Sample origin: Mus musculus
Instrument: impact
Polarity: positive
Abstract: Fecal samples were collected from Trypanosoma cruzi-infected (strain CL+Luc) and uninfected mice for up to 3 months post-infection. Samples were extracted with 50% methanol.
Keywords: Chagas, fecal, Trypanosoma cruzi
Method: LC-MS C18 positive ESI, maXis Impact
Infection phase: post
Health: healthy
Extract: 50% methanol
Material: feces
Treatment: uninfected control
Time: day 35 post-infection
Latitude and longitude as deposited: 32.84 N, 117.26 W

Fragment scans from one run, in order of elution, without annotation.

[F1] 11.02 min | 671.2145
picco 669.463 int. 1
picco 669.131 int. 5
picco 668.796 int. 17
picco 668.461 int. 39
picco 668.127 int. 90
picco 667.792 int. 100
picco 667.458 int. 24

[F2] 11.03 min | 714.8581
picco 712.490 int. 43
picco 712.152 int. 67
picco 711.821 int. 60
picco 711.475 int. 40
picco 679.466 int. 37
picco 668.130 int. 67
picco 667.792 int. 100
picco 667.459 int. 63
picco 511.343 int. 37
picco 505.340 int. 43
picco 496.329 int. 45
picco 467.313 int. 35
picco 447.297 int. 52
picco 438.292 int. 34
picco 424.275 int. 57
picco 419.257 int. 41
picco 389.256 int. 39
picco 117.095 int. 51

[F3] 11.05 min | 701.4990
picco 699.976 int. 53
picco 699.730 int. 71
picco 699.475 int. 100
picco 699.229 int. 81
picco 698.975 int. 80
picco 698.502 int. 27
picco 697.997 int. 32
picco 683.131 int. 30
picco 682.797 int. 50
picco 682.457 int. 62
picco 682.199 int. 44
picco 682.135 int. 76
picco 660.192 int. 23
picco 525.358 int. 22
picco 447.299 int. 27
picco 175.139 int. 24
picco 117.095 int. 24
picco 99.087 int. 28

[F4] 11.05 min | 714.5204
picco 712.153 int. 67
picco 711.817 int. 57
picco 711.488 int. 71
picco 709.475 int. 59
picco 679.466 int. 61
picco 668.121 int. 92
picco 667.796 int. 100
picco 667.456 int. 75
picco 621.419 int. 69
picco 505.336 int. 49
picco 482.811 int. 52
picco 482.321 int. 86
picco 467.311 int. 67
picco 453.296 int. 55
picco 447.295 int. 57
picco 424.273 int. 80
picco 409.267 int. 61
picco 117.096 int. 61

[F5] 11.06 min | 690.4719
picco 688.965 int. 10
picco 688.719 int. 12
picco 688.472 int. 11
picco 688.223 int. 13
picco 688.143 int. 6
picco 687.804 int. 9
picco 687.475 int. 32
picco 687.138 int. 34
picco 686.803 int. 16
picco 671.947 int. 4
picco 671.450 int. 5
picco 671.199 int. 7
picco 670.943 int. 7
picco 668.792 int. 9
picco 668.462 int. 32
picco 668.125 int. 71
picco 667.792 int. 100
picco 667.459 int. 83

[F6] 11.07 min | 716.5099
picco 714.987 int. 45
picco 714.732 int. 55
picco 714.488 int. 83
picco 714.235 int. 100
picco 713.987 int. 69
picco 709.472 int. 25
picco 667.792 int. 24
picco 621.421 int. 25
picco 511.336 int. 24
picco 482.315 int. 30
picco 477.305 int. 23
picco 467.309 int. 28
picco 453.296 int. 33
picco 447.295 int. 26
picco 438.290 int. 23
picco 424.276 int. 27
picco 395.255 int. 23
picco 117.094 int. 22

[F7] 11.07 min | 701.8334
picco 699.963 int. 32
picco 699.730 int. 54
picco 699.479 int. 100
picco 699.228 int. 72
picco 698.979 int. 71
picco 682.457 int. 47
picco 682.206 int. 21
picco 682.128 int. 42
picco 679.460 int. 20
picco 621.428 int. 18
picco 505.336 int. 20
picco 496.841 int. 20
picco 460.307 int. 20
picco 431.284 int. 18
picco 409.777 int. 18
picco 409.273 int. 18
picco 380.247 int. 18
picco 117.095 int. 19

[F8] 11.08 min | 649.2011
picco 647.441 int. 100
picco 647.388 int. 21
picco 646.970 int. 30
picco 646.472 int. 44
picco 646.190 int. 22
picco 645.927 int. 21
picco 645.679 int. 46
picco 612.405 int. 17
picco 577.379 int. 21
picco 468.306 int. 30
picco 447.294 int. 22
picco 389.252 int. 19
picco 388.243 int. 18
picco 381.737 int. 22
picco 374.235 int. 18
picco 175.139 int. 27
picco 89.065 int. 17
picco 87.050 int. 34

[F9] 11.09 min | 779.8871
picco 765.537 int. 31
picco 765.185 int. 33
picco 731.504 int. 51
picco 731.156 int. 61
picco 730.839 int. 38
picco 717.164 int. 42
picco 716.823 int. 36
picco 716.492 int. 100
picco 716.153 int. 59
picco 667.787 int. 42
picco 667.454 int. 81
picco 563.379 int. 38
picco 549.361 int. 29
picco 490.315 int. 39
picco 475.314 int. 31
picco 468.307 int. 38
picco 447.301 int. 32
picco 157.128 int. 34

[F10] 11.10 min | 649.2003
picco 647.458 int. 100
picco 646.971 int. 69
picco 646.473 int. 55
picco 645.937 int. 24
picco 645.688 int. 24
picco 584.386 int. 24
picco 487.331 int. 29
picco 482.820 int. 26
picco 463.285 int. 23
picco 446.282 int. 26
picco 421.266 int. 23
picco 418.272 int. 23
picco 410.261 int. 25
picco 409.265 int. 32
picco 389.248 int. 23
picco 175.134 int. 32
picco 144.082 int. 22
picco 117.096 int. 28

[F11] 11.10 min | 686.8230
picco 683.809 int. 7
picco 683.460 int. 20
picco 683.211 int. 11
picco 683.141 int. 21
picco 671.193 int. 14
picco 670.941 int. 9
picco 668.458 int. 16
picco 668.125 int. 51
picco 667.796 int. 100
picco 667.461 int. 89
picco 621.417 int. 8
picco 563.384 int. 9
picco 505.323 int. 8
picco 467.310 int. 9
picco 438.293 int. 11
picco 409.266 int. 7
picco 389.250 int. 10
picco 175.138 int. 10

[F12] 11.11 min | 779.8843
picco 776.262 int. 45
picco 776.033 int. 45
picco 764.878 int. 53
picco 760.518 int. 47
picco 737.506 int. 49
picco 725.465 int. 46
picco 716.837 int. 53
picco 716.153 int. 100
picco 702.494 int. 47
picco 668.129 int. 61
picco 667.796 int. 82
picco 667.465 int. 85
picco 554.375 int. 51
picco 525.859 int. 46
picco 461.284 int. 57
picco 409.279 int. 55
picco 151.088 int. 51
picco 99.084 int. 59

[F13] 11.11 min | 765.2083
picco 763.519 int. 32
picco 762.873 int. 43
picco 762.521 int. 41
picco 762.264 int. 38
picco 762.018 int. 37
picco 761.773 int. 50
picco 761.524 int. 66
picco 745.851 int. 45
picco 716.828 int. 100
picco 716.492 int. 65
picco 716.155 int. 70
picco 701.815 int. 35
picco 687.470 int. 36
picco 667.463 int. 34
picco 497.323 int. 42
picco 467.315 int. 40
picco 402.254 int. 35
picco 99.084 int. 39

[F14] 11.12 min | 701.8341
picco 699.978 int. 37
picco 699.729 int. 44
picco 699.474 int. 73
picco 699.232 int. 100
picco 698.978 int. 67
picco 679.464 int. 46
picco 491.319 int. 34
picco 489.324 int. 49
picco 467.313 int. 36
picco 460.303 int. 44
picco 447.297 int. 53
picco 438.289 int. 45
picco 433.282 int. 40
picco 402.267 int. 43
picco 389.252 int. 36
picco 380.248 int. 46
picco 375.239 int. 36
picco 373.239 int. 38

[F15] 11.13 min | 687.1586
picco 685.455 int. 29
picco 679.459 int. 35
picco 670.950 int. 18
picco 668.463 int. 23
picco 668.128 int. 54
picco 667.793 int. 99
picco 667.454 int. 100
picco 621.415 int. 20
picco 563.378 int. 17
picco 525.854 int. 19
picco 505.325 int. 24
picco 467.309 int. 32
picco 447.295 int. 30
picco 438.789 int. 20
picco 438.285 int. 27
picco 409.273 int. 30
picco 380.252 int. 31
picco 117.095 int. 24

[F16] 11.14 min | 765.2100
picco 763.502 int. 44
picco 762.523 int. 69
picco 762.265 int. 56
picco 762.007 int. 85
picco 761.758 int. 74
picco 716.822 int. 64
picco 716.493 int. 100
picco 716.145 int. 64
picco 701.810 int. 57
picco 701.473 int. 71
picco 555.867 int. 42
picco 526.840 int. 47
picco 526.340 int. 72
picco 497.317 int. 57
picco 468.296 int. 43
picco 447.292 int. 42
picco 439.282 int. 62
picco 117.095 int. 78

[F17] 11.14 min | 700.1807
picco 697.472 int. 73
picco 697.213 int. 64
picco 696.963 int. 100
picco 696.710 int. 78
picco 696.459 int. 33
picco 679.458 int. 24
picco 621.416 int. 24
picco 563.374 int. 27
picco 496.335 int. 24
picco 489.324 int. 28
picco 467.313 int. 39
picco 460.306 int. 38
picco 447.295 int. 22
picco 438.292 int. 22
picco 433.275 int. 22
picco 431.279 int. 45
picco 409.270 int. 24
picco 402.264 int. 26

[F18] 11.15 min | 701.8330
picco 699.730 int. 36
picco 699.479 int. 100
picco 699.222 int. 74
picco 698.976 int. 45
picco 621.421 int. 36
picco 518.349 int. 35
picco 496.328 int. 38
picco 491.321 int. 36
picco 489.324 int. 50
picco 467.310 int. 37
picco 460.303 int. 49
picco 447.293 int. 49
picco 438.294 int. 40
picco 409.272 int. 54
picco 402.261 int. 51
picco 389.258 int. 37
picco 380.251 int. 44
picco 117.095 int. 41

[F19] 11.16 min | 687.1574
picco 685.456 int. 100
picco 679.461 int. 47
picco 668.121 int. 38
picco 667.791 int. 83
picco 667.452 int. 90
picco 621.418 int. 49
picco 563.375 int. 40
picco 525.354 int. 37
picco 505.336 int. 55
picco 496.834 int. 39
picco 496.334 int. 45
picco 467.310 int. 69
picco 447.297 int. 69
picco 438.288 int. 73
picco 409.267 int. 61
picco 389.258 int. 56
picco 380.249 int. 65
picco 117.097 int. 38

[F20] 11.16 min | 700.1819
picco 697.471 int. 23
picco 697.214 int. 50
picco 697.139 int. 14
picco 696.965 int. 100
picco 696.711 int. 61
picco 696.464 int. 19
picco 679.456 int. 13
picco 665.445 int. 14
picco 563.378 int. 13
picco 547.363 int. 13
picco 496.331 int. 14
picco 491.323 int. 12
picco 489.324 int. 21
picco 460.302 int. 16
picco 438.294 int. 13
picco 409.271 int. 13
picco 380.251 int. 17
picco 373.239 int. 13

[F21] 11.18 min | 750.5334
picco 748.533 int. 44
picco 747.504 int. 34
picco 747.246 int. 52
picco 747.006 int. 35
picco 731.496 int. 35
picco 707.468 int. 29
picco 702.148 int. 100
picco 701.815 int. 100
picco 701.477 int. 59
picco 687.474 int. 27
picco 687.130 int. 36
picco 562.380 int. 28
picco 533.352 int. 32
picco 505.336 int. 29
picco 504.335 int. 36
picco 496.831 int. 29
picco 460.308 int. 30
picco 447.295 int. 30

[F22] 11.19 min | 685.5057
picco 683.136 int. 40
picco 682.804 int. 39
picco 682.464 int. 100
picco 682.203 int. 57
picco 682.130 int. 47
picco 681.949 int. 45
picco 679.463 int. 43
picco 621.418 int. 44
picco 525.356 int. 44
picco 505.334 int. 39
picco 496.332 int. 49
picco 467.312 int. 55
picco 447.294 int. 59
picco 438.291 int. 51
picco 409.772 int. 34
picco 409.270 int. 49
picco 389.253 int. 34
picco 380.248 int. 46

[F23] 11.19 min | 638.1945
picco 636.439 int. 81
picco 635.405 int. 100
picco 634.925 int. 70
picco 634.668 int. 58
picco 438.293 int. 82
picco 216.925 int. 65
picco 170.040 int. 54
picco 117.095 int. 50

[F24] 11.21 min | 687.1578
picco 685.458 int. 100
picco 679.460 int. 38
picco 621.422 int. 31
picco 563.379 int. 21
picco 505.337 int. 38
picco 496.332 int. 31
picco 467.811 int. 18
picco 467.311 int. 38
picco 447.295 int. 37
picco 438.792 int. 21
picco 438.292 int. 44
picco 409.771 int. 21
picco 409.267 int. 46
picco 389.255 int. 26
picco 380.250 int. 29
picco 175.137 int. 20
picco 117.095 int. 22

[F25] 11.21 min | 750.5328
picco 749.028 int. 50
picco 747.511 int. 72
picco 747.267 int. 44
picco 737.504 int. 53
picco 702.481 int. 45
picco 702.149 int. 58
picco 701.812 int. 100
picco 701.485 int. 53
picco 687.479 int. 47
picco 687.147 int. 68
picco 686.801 int. 64
picco 621.428 int. 43
picco 533.346 int. 53
picco 475.305 int. 48
picco 447.298 int. 56
picco 446.284 int. 64
picco 409.272 int. 47
picco 186.127 int. 43

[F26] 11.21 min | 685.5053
picco 682.802 int. 31
picco 682.464 int. 77
picco 682.206 int. 39
picco 679.460 int. 77
picco 621.416 int. 58
picco 563.376 int. 74
picco 554.373 int. 31
picco 525.348 int. 34
picco 505.337 int. 51
picco 496.334 int. 76
picco 467.315 int. 67
picco 447.294 int. 61
picco 438.791 int. 41
picco 438.290 int. 100
picco 409.771 int. 36
picco 409.269 int. 67
picco 389.255 int. 52
picco 175.136 int. 42

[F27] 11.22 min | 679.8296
picco 677.460 int. 37
picco 525.859 int. 28
picco 525.352 int. 38
picco 505.335 int. 42
picco 496.835 int. 42
picco 496.335 int. 73
picco 467.815 int. 53
picco 467.312 int. 90
picco 447.292 int. 61
picco 438.791 int. 39
picco 438.290 int. 100
picco 409.772 int. 31
picco 409.269 int. 79
picco 389.255 int. 45
picco 380.250 int. 68
picco 371.244 int. 26
picco 351.228 int. 33
picco 117.095 int. 35

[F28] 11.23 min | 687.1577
picco 685.457 int. 100
picco 679.461 int. 27
picco 621.421 int. 29
picco 563.379 int. 28
picco 525.351 int. 19
picco 505.336 int. 27
picco 496.838 int. 17
picco 496.333 int. 27
picco 467.310 int. 29
picco 447.295 int. 29
picco 438.795 int. 22
picco 438.292 int. 36
picco 409.771 int. 16
picco 409.270 int. 35
picco 389.254 int. 28
picco 380.249 int. 18
picco 233.178 int. 17
picco 117.096 int. 17

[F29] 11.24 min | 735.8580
picco 733.851 int. 21
picco 733.500 int. 22
picco 716.822 int. 18
picco 716.487 int. 19
picco 716.162 int. 35
picco 687.810 int. 38
picco 687.475 int. 72
picco 687.142 int. 100
picco 686.805 int. 61
picco 621.421 int. 19
picco 525.351 int. 21
picco 505.334 int. 34
picco 482.319 int. 24
picco 453.300 int. 22
picco 447.301 int. 19
picco 351.234 int. 21
picco 175.136 int. 22
picco 117.096 int. 21

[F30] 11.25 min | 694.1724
picco 692.468 int. 100
picco 692.221 int. 92
picco 692.119 int. 17
picco 691.973 int. 57
picco 691.476 int. 15
picco 674.958 int. 20
picco 674.698 int. 18
picco 665.447 int. 13
picco 547.362 int. 15
picco 505.333 int. 14
picco 496.336 int. 13
picco 467.814 int. 14
picco 438.292 int. 22
picco 433.280 int. 14
picco 431.285 int. 21
picco 402.262 int. 15
picco 186.127 int. 13
picco 117.096 int. 14

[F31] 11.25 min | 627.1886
picco 625.459 int. 46
picco 624.953 int. 100
picco 624.448 int. 79
picco 163.000 int. 21

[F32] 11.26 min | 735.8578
picco 733.228 int. 26
picco 716.486 int. 45
picco 716.156 int. 39
picco 687.808 int. 50
picco 687.468 int. 57
picco 687.137 int. 100
picco 686.805 int. 58
picco 569.380 int. 30
picco 505.340 int. 28
picco 482.310 int. 35
picco 467.311 int. 29
picco 453.294 int. 28
picco 424.280 int. 33
picco 419.269 int. 29
picco 409.270 int. 26
picco 389.253 int. 36
picco 117.094 int. 46
picco 99.086 int. 26

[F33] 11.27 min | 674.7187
picco 672.458 int. 38
picco 672.425 int. 40
picco 671.705 int. 38
picco 671.448 int. 100
picco 671.195 int. 77
picco 621.418 int. 69
picco 563.379 int. 41
picco 525.357 int. 74
picco 505.337 int. 96
picco 467.816 int. 41
picco 467.309 int. 65
picco 447.291 int. 64
picco 438.789 int. 36
picco 438.295 int. 74
picco 409.269 int. 73
picco 389.254 int. 87
picco 175.136 int. 41
picco 117.095 int. 72

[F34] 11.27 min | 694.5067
picco 692.971 int. 23
picco 692.800 int. 7
picco 692.721 int. 44
picco 692.468 int. 100
picco 692.221 int. 84
picco 692.129 int. 18
picco 691.971 int. 47
picco 691.478 int. 13
picco 675.204 int. 14
picco 674.951 int. 10
picco 674.694 int. 19
picco 674.454 int. 12
picco 496.334 int. 7
picco 489.320 int. 9
picco 467.308 int. 8
picco 433.278 int. 8
picco 409.265 int. 9
picco 175.138 int. 8

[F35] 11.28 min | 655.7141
picco 653.973 int. 18
picco 653.469 int. 50
picco 653.196 int. 31
picco 652.945 int. 62
picco 652.689 int. 90
picco 652.442 int. 100
picco 652.192 int. 61
picco 651.937 int. 29
picco 638.175 int. 24
picco 637.921 int. 21
picco 389.256 int. 14
picco 216.926 int. 25

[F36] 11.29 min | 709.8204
picco 708.223 int. 6
picco 707.976 int. 11
picco 707.816 int. 2
picco 707.722 int. 12
picco 707.477 int. 8
picco 707.153 int. 3
picco 706.819 int. 8
picco 706.486 int. 11
picco 706.150 int. 9
picco 696.966 int. 3
picco 696.725 int. 3
picco 692.222 int. 3
picco 688.475 int. 4
picco 688.143 int. 12
picco 687.810 int. 29
picco 687.475 int. 74
picco 687.140 int. 100
picco 686.804 int. 94

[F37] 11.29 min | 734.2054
picco 731.496 int. 20
picco 731.172 int. 30
picco 730.826 int. 28
picco 714.233 int. 19
picco 687.808 int. 22
picco 687.469 int. 25
picco 687.140 int. 100
picco 686.810 int. 60
picco 540.365 int. 21
picco 496.836 int. 23
picco 482.317 int. 37
picco 467.317 int. 23
picco 453.800 int. 23
picco 453.296 int. 27
picco 438.294 int. 22
picco 424.275 int. 26
picco 409.267 int. 21
picco 117.097 int. 21

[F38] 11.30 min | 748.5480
picco 747.008 int. 51
picco 746.762 int. 29
picco 746.507 int. 44
picco 746.177 int. 26
picco 745.841 int. 57
picco 745.499 int. 100
picco 745.176 int. 82
picco 744.840 int. 60
picco 687.141 int. 43
picco 591.398 int. 28
picco 505.332 int. 27
picco 504.332 int. 33
picco 475.310 int. 42
picco 447.290 int. 27
picco 446.290 int. 52
picco 417.268 int. 27
picco 409.272 int. 58
picco 157.128 int. 29

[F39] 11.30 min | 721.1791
picco 719.227 int. 33
picco 718.983 int. 40
picco 718.728 int. 80
picco 718.472 int. 67
picco 717.493 int. 46
picco 703.471 int. 31
picco 703.232 int. 32
picco 702.490 int. 35
picco 702.155 int. 58
picco 701.814 int. 100
picco 701.480 int. 97
picco 686.809 int. 24
picco 679.466 int. 27
picco 489.327 int. 21
picco 447.296 int. 37
picco 409.265 int. 25
picco 175.137 int. 20
picco 117.094 int. 20

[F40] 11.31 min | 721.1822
picco 718.982 int. 60
picco 718.727 int. 62
picco 718.473 int. 66
picco 717.996 int. 21
picco 717.749 int. 36
picco 717.486 int. 35
picco 703.730 int. 21
picco 703.485 int. 28
picco 703.226 int. 43
picco 702.960 int. 22
picco 702.485 int. 59
picco 702.152 int. 79
picco 701.815 int. 100
picco 701.483 int. 95
picco 389.258 int. 25
picco 175.135 int. 34
picco 118.092 int. 21
picco 117.094 int. 31

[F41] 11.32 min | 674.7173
picco 671.945 int. 59
picco 671.452 int. 73
picco 671.191 int. 65
picco 621.420 int. 50
picco 563.373 int. 62
picco 554.372 int. 58
picco 525.358 int. 46
picco 505.340 int. 91
picco 447.295 int. 100
picco 429.288 int. 73
picco 409.269 int. 53
picco 389.256 int. 81
picco 380.245 int. 48
picco 371.241 int. 61
picco 186.129 int. 54
picco 175.135 int. 63
picco 117.096 int. 90
picco 108.091 int. 54

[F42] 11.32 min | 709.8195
picco 708.225 int. 7
picco 707.973 int. 11
picco 707.722 int. 17
picco 707.474 int. 14
picco 707.156 int. 17
picco 706.821 int. 29
picco 706.484 int. 34
picco 706.235 int. 3
picco 706.149 int. 18
picco 696.971 int. 3
picco 692.721 int. 3
picco 692.231 int. 3
picco 688.480 int. 5
picco 688.139 int. 14
picco 687.808 int. 31
picco 687.475 int. 82
picco 687.141 int. 99
picco 686.805 int. 100

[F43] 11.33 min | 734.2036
picco 731.510 int. 37
picco 714.483 int. 28
picco 709.469 int. 28
picco 687.473 int. 52
picco 687.140 int. 99
picco 686.809 int. 100
picco 679.459 int. 51
picco 540.363 int. 35
picco 496.334 int. 30
picco 482.314 int. 32
picco 467.314 int. 31
picco 453.298 int. 37
picco 447.285 int. 33
picco 438.293 int. 43
picco 424.278 int. 43
picco 409.267 int. 59
picco 395.256 int. 40
picco 389.255 int. 36

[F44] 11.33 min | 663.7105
picco 662.175 int. 26
picco 661.958 int. 38
picco 661.459 int. 49
picco 660.689 int. 47
picco 660.439 int. 66
picco 660.190 int. 100
picco 659.938 int. 29
picco 644.441 int. 28
picco 577.376 int. 38
picco 541.369 int. 27
picco 449.273 int. 25
picco 352.244 int. 25
picco 226.953 int. 46
picco 123.000 int. 28

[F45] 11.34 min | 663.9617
picco 662.452 int. 100
picco 661.461 int. 65
picco 660.955 int. 47
picco 660.432 int. 94
picco 643.436 int. 61
picco 609.376 int. 58
picco 592.371 int. 54
picco 555.865 int. 54
picco 554.372 int. 52
picco 447.283 int. 49
picco 439.275 int. 60
picco 432.276 int. 72
picco 403.253 int. 56
picco 396.243 int. 51
picco 381.229 int. 57
picco 158.968 int. 79
picco 144.083 int. 53
picco 133.091 int. 47

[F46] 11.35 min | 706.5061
picco 704.233 int. 5
picco 703.977 int. 12
picco 703.732 int. 32
picco 703.643 int. 3
picco 703.476 int. 41
picco 703.229 int. 45
picco 703.145 int. 3
picco 702.977 int. 24
picco 702.816 int. 11
picco 692.225 int. 3
picco 688.474 int. 5
picco 688.140 int. 8
picco 687.807 int. 30
picco 687.473 int. 54
picco 687.139 int. 97
picco 686.803 int. 100
picco 685.962 int. 7
picco 117.097 int. 3

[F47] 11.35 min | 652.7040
picco 650.421 int. 25
picco 649.935 int. 49
picco 649.681 int. 31
picco 649.426 int. 100
picco 649.267 int. 20
picco 649.182 int. 100
picco 638.181 int. 28
picco 562.369 int. 18
picco 496.843 int. 20
picco 446.289 int. 20
picco 388.245 int. 20

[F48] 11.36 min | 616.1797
picco 614.387 int. 49
picco 613.419 int. 73
picco 612.928 int. 61
picco 467.304 int. 52
picco 226.956 int. 68
picco 216.925 int. 100
picco 176.070 int. 67
picco 90.980 int. 75

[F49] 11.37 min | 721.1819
picco 718.733 int. 100
picco 718.473 int. 74
picco 703.476 int. 54
picco 702.971 int. 70
picco 702.146 int. 75
picco 701.816 int. 55
picco 701.479 int. 71
picco 679.467 int. 53
picco 563.377 int. 71
picco 505.333 int. 59
picco 496.332 int. 95
picco 489.327 int. 73
picco 460.300 int. 56
picco 447.294 int. 52
picco 438.292 int. 81
picco 433.283 int. 53
picco 409.272 int. 63
picco 117.096 int. 51

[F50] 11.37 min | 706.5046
picco 704.484 int. 7
picco 704.226 int. 8
picco 703.980 int. 21
picco 703.730 int. 41
picco 703.477 int. 72
picco 703.230 int. 71
picco 702.982 int. 32
picco 702.816 int. 9
picco 691.979 int. 7
picco 688.144 int. 7
picco 687.809 int. 25
picco 687.475 int. 69
picco 687.143 int. 100
picco 686.806 int. 92
picco 686.212 int. 7
picco 467.311 int. 11
picco 438.290 int. 8
picco 409.273 int. 10

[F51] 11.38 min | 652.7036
picco 650.420 int. 81
picco 649.933 int. 85
picco 649.687 int. 100
picco 649.430 int. 94
picco 649.182 int. 99
picco 417.272 int. 34
picco 176.073 int. 47

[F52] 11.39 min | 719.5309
picco 717.494 int. 100
picco 717.244 int. 81
picco 716.980 int. 34
picco 716.823 int. 45
picco 716.494 int. 62
picco 716.157 int. 58
picco 703.729 int. 32
picco 703.481 int. 52
picco 703.227 int. 38
picco 702.982 int. 36
picco 563.374 int. 42
picco 518.849 int. 33
picco 518.349 int. 34
picco 467.313 int. 51
picco 460.301 int. 38
picco 431.284 int. 69
picco 402.263 int. 39
picco 117.095 int. 43

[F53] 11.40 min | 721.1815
picco 718.731 int. 87
picco 703.479 int. 75
picco 679.466 int. 83
picco 621.422 int. 60
picco 563.377 int. 69
picco 518.351 int. 59
picco 505.339 int. 76
picco 489.323 int. 100
picco 467.316 int. 71
picco 460.306 int. 100
picco 447.298 int. 64
picco 438.290 int. 88
picco 433.280 int. 73
picco 431.282 int. 87
picco 402.262 int. 74
picco 389.252 int. 85
picco 380.247 int. 67
picco 375.241 int. 72

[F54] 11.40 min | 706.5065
picco 704.227 int. 11
picco 703.981 int. 29
picco 703.731 int. 45
picco 703.481 int. 83
picco 703.228 int. 100
picco 702.980 int. 47
picco 691.969 int. 9
picco 687.812 int. 15
picco 687.478 int. 50
picco 687.143 int. 82
picco 686.808 int. 99
picco 621.427 int. 10
picco 525.355 int. 14
picco 467.313 int. 12
picco 438.294 int. 18
picco 409.268 int. 12
picco 186.131 int. 10
picco 117.095 int. 9

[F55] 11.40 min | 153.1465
picco 153.144 int. 100
picco 125.111 int. 5
picco 111.095 int. 14
picco 97.082 int. 5
picco 96.084 int. 11

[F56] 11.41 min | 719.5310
picco 717.984 int. 40
picco 717.503 int. 100
picco 717.242 int. 78
picco 716.992 int. 55
picco 716.815 int. 43
picco 716.491 int. 75
picco 716.167 int. 43
picco 703.232 int. 46
picco 679.465 int. 47
picco 563.385 int. 37
picco 518.342 int. 61
picco 460.308 int. 56
picco 447.297 int. 50
picco 438.792 int. 41
picco 438.298 int. 55
picco 433.279 int. 39
picco 409.273 int. 40
picco 402.267 int. 56

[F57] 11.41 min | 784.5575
picco 781.534 int. 34
picco 765.189 int. 40
picco 736.517 int. 43
picco 736.170 int. 100
picco 735.842 int. 99
picco 735.503 int. 63
picco 721.493 int. 61
picco 721.169 int. 69
picco 706.497 int. 45
picco 706.153 int. 45
picco 555.364 int. 33
picco 453.294 int. 37
picco 439.792 int. 32
picco 439.278 int. 37
picco 417.273 int. 34
picco 216.929 int. 43
picco 115.080 int. 40

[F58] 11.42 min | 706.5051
picco 703.974 int. 25
picco 703.728 int. 40
picco 703.476 int. 88
picco 703.225 int. 100
picco 702.976 int. 44
picco 692.220 int. 20
picco 687.468 int. 42
picco 687.140 int. 72
picco 686.802 int. 61
picco 679.458 int. 20
picco 563.372 int. 16
picco 505.337 int. 18
picco 496.827 int. 19
picco 496.330 int. 23
picco 467.311 int. 27
picco 447.295 int. 27
picco 438.294 int. 19
picco 409.271 int. 30

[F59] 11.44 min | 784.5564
picco 782.542 int. 46
picco 765.513 int. 50
picco 764.868 int. 58
picco 736.179 int. 47
picco 735.838 int. 100
picco 722.480 int. 40
picco 721.159 int. 90
picco 706.496 int. 49
picco 706.155 int. 75
picco 584.384 int. 44
picco 555.359 int. 60
picco 497.328 int. 48
picco 489.331 int. 44
picco 468.302 int. 76
picco 467.812 int. 43
picco 431.284 int. 50
picco 410.260 int. 44
picco 359.223 int. 41

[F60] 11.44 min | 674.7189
picco 672.938 int. 100
picco 672.799 int. 69
picco 672.433 int. 56
picco 671.456 int. 70
picco 621.440 int. 61
picco 612.413 int. 77
picco 583.397 int. 55
picco 554.371 int. 62
picco 438.302 int. 81
picco 409.264 int. 54
picco 117.093 int. 79

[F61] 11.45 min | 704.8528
picco 703.225 int. 100
picco 702.977 int. 73
picco 702.480 int. 24
picco 702.147 int. 32
picco 701.811 int. 50
picco 701.479 int. 33
picco 687.135 int. 23
picco 686.801 int. 25
picco 679.458 int. 27
picco 563.378 int. 18
picco 505.330 int. 26
picco 496.330 int. 40
picco 467.310 int. 36
picco 447.294 int. 35
picco 438.290 int. 37
picco 409.268 int. 30
picco 389.254 int. 23
picco 117.095 int. 18

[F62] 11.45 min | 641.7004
picco 639.439 int. 43
picco 639.091 int. 42
picco 638.680 int. 67
picco 638.428 int. 100
picco 638.167 int. 87
picco 638.103 int. 38
picco 504.327 int. 44
picco 482.323 int. 39
picco 176.073 int. 38

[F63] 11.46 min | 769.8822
picco 768.035 int. 30
picco 767.526 int. 34
picco 750.851 int. 35
picco 750.504 int. 38
picco 737.506 int. 34
picco 721.825 int. 41
picco 721.499 int. 95
picco 721.164 int. 100
picco 720.838 int. 63
picco 706.480 int. 57
picco 706.140 int. 27
picco 547.370 int. 29
picco 504.325 int. 27
picco 489.321 int. 35
picco 446.284 int. 46
picco 431.789 int. 30
picco 417.266 int. 32
picco 115.079 int. 29

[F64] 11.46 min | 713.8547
picco 712.142 int. 10
picco 711.975 int. 20
picco 711.813 int. 10
picco 711.724 int. 37
picco 711.474 int. 89
picco 711.223 int. 100
picco 710.971 int. 47
picco 700.202 int. 8
picco 525.348 int. 9
picco 489.323 int. 14
picco 467.312 int. 11
picco 460.302 int. 10
picco 447.295 int. 8
picco 438.288 int. 10
picco 431.282 int. 11
picco 389.252 int. 10
picco 380.251 int. 8
picco 117.094 int. 11

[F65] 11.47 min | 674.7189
picco 671.448 int. 91
picco 671.206 int. 80
picco 641.436 int. 100
picco 583.398 int. 89
picco 551.363 int. 69
picco 525.353 int. 79
picco 511.338 int. 67
picco 496.329 int. 69
picco 467.321 int. 79
picco 438.784 int. 82
picco 313.202 int. 63
picco 157.103 int. 78

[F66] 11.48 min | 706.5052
picco 703.727 int. 74
picco 703.476 int. 100
picco 703.227 int. 93
picco 702.978 int. 55
picco 679.458 int. 76
picco 554.370 int. 44
picco 525.353 int. 47
picco 505.334 int. 62
picco 496.332 int. 96
picco 467.815 int. 41
picco 467.309 int. 71
picco 447.295 int. 57
picco 438.288 int. 72
picco 409.771 int. 37
picco 409.268 int. 69
picco 389.250 int. 58
picco 380.248 int. 49
picco 186.128 int. 37

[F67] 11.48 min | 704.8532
picco 703.226 int. 100
picco 702.978 int. 48
picco 701.808 int. 33
picco 679.457 int. 30
picco 621.419 int. 27
picco 563.375 int. 25
picco 554.370 int. 21
picco 525.352 int. 25
picco 505.336 int. 34
picco 496.331 int. 42
picco 467.308 int. 52
picco 447.293 int. 39
picco 438.789 int. 28
picco 438.290 int. 45
picco 409.269 int. 39
picco 389.253 int. 42
picco 380.247 int. 36
picco 117.095 int. 27

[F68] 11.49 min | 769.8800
picco 768.285 int. 35
picco 750.506 int. 38
picco 721.490 int. 65
picco 721.162 int. 81
picco 720.827 int. 100
picco 706.824 int. 44
picco 706.484 int. 63
picco 706.153 int. 56
picco 621.412 int. 42
picco 591.388 int. 38
picco 563.380 int. 42
picco 562.368 int. 38
picco 504.330 int. 50
picco 496.334 int. 38
picco 475.313 int. 37
picco 453.297 int. 56
picco 409.268 int. 34
picco 361.222 int. 33

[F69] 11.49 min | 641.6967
picco 639.413 int. 60
picco 639.339 int. 57
picco 639.113 int. 56
picco 638.432 int. 100
picco 526.352 int. 71
picco 447.301 int. 97
picco 432.277 int. 63

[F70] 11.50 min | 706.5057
picco 703.728 int. 44
picco 703.474 int. 80
picco 703.228 int. 96
picco 679.459 int. 74
picco 621.418 int. 51
picco 563.376 int. 50
picco 525.352 int. 41
picco 505.335 int. 63
picco 496.334 int. 72
picco 467.310 int. 100
picco 447.294 int. 66
picco 438.791 int. 53
picco 438.292 int. 84
picco 409.769 int. 52
picco 409.268 int. 86
picco 389.254 int. 55
picco 380.247 int. 48
picco 117.095 int. 42

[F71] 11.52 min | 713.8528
picco 712.227 int. 10
picco 712.135 int. 14
picco 711.979 int. 16
picco 711.804 int. 16
picco 711.728 int. 52
picco 711.475 int. 98
picco 711.221 int. 100
picco 710.970 int. 71
picco 700.726 int. 8
picco 700.467 int. 12
picco 700.214 int. 10
picco 518.347 int. 10
picco 460.300 int. 10
picco 431.278 int. 9
picco 402.263 int. 9
picco 380.243 int. 8
picco 373.244 int. 10
picco 117.093 int. 8

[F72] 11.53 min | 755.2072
picco 753.501 int. 34
picco 753.184 int. 17
picco 752.517 int. 29
picco 751.507 int. 18
picco 736.497 int. 18
picco 736.164 int. 20
picco 735.837 int. 40
picco 735.491 int. 27
picco 711.215 int. 25
picco 707.477 int. 23
picco 707.148 int. 39
picco 706.812 int. 66
picco 706.479 int. 100
picco 706.148 int. 69
picco 621.412 int. 17
picco 482.308 int. 28
picco 467.317 int. 21
picco 409.260 int. 23

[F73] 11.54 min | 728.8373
picco 726.495 int. 3
picco 726.163 int. 3
picco 725.820 int. 5
picco 725.492 int. 4
picco 725.242 int. 3
picco 725.162 int. 5
picco 711.722 int. 3
picco 711.467 int. 3
picco 711.216 int. 5
picco 710.967 int. 5
picco 707.825 int. 3
picco 707.485 int. 11
picco 707.149 int. 29
picco 706.815 int. 64
picco 706.736 int. 2
picco 706.617 int. 2
picco 706.480 int. 100
picco 706.146 int. 82

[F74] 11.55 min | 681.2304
picco 679.453 int. 28
picco 678.952 int. 22
picco 678.818 int. 5
picco 678.703 int. 42
picco 678.633 int. 5
picco 678.448 int. 75
picco 678.199 int. 100
picco 677.946 int. 50
picco 677.705 int. 13
picco 677.479 int. 9
picco 664.451 int. 7
picco 663.940 int. 16
picco 663.692 int. 11
picco 663.438 int. 10
picco 525.844 int. 6
picco 409.268 int. 5
picco 389.246 int. 4
picco 380.249 int. 7
